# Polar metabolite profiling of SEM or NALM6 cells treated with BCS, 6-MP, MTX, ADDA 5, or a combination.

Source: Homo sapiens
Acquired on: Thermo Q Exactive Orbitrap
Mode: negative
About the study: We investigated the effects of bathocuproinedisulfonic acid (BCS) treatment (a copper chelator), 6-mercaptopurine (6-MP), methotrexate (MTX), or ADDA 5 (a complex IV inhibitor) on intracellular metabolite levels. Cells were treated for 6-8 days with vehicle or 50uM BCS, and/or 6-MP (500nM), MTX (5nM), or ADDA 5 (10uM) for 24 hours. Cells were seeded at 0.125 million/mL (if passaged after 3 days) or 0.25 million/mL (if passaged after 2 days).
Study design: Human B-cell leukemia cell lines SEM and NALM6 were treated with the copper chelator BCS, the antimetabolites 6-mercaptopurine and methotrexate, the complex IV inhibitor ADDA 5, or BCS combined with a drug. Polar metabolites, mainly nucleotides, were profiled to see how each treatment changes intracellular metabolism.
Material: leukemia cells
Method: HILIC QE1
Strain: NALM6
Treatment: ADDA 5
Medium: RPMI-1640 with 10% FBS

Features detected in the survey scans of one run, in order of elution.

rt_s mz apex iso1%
329 608.975 4.7e5 56
329 173.001 4.4e5 -
329 212.075 4.3e5 -
329 283.987 4.3e5 -
329 349.031 4.2e5 -
329 395.175 4.2e5 -
331 101.024 3.4e6 -
331 71.014 2.3e6 -
331 73.030 7.1e5 -
333 208.986 1.4e6 -
333 273.006 5.1e5 -
334 390.038 6.7e6 -
334 409.044 6.7e6 13
334 276.988 5.0e6 -
334 426.938 4.8e6 12
334 87.009 4.8e6 -
334 226.997 4.7e6 -
334 165.041 4.7e6 -
334 289.038 4.2e6 11
334 144.002 4.1e6 17
334 124.988 3.6e6 -
334 316.040 3.5e6 21
334 234.034 3.5e6 -
334 192.023 3.4e6 -
334 382.966 3.3e6 -
334 365.036 3.2e6 -
334 127.004 3.0e6 -
334 172.025 2.8e6 7
334 260.993 2.7e6 -
334 364.053 2.6e6 28
334 209.030 2.5e6 -
334 350.010 2.4e6 -
334 348.030 2.3e6 -
334 115.004 2.3e6 -
334 373.022 2.2e6 -
334 245.015 2.2e6 -
334 350.993 2.2e6 13
334 401.058 1.9e6 18
334 408.047 1.9e6 -
334 246.023 1.9e6 12
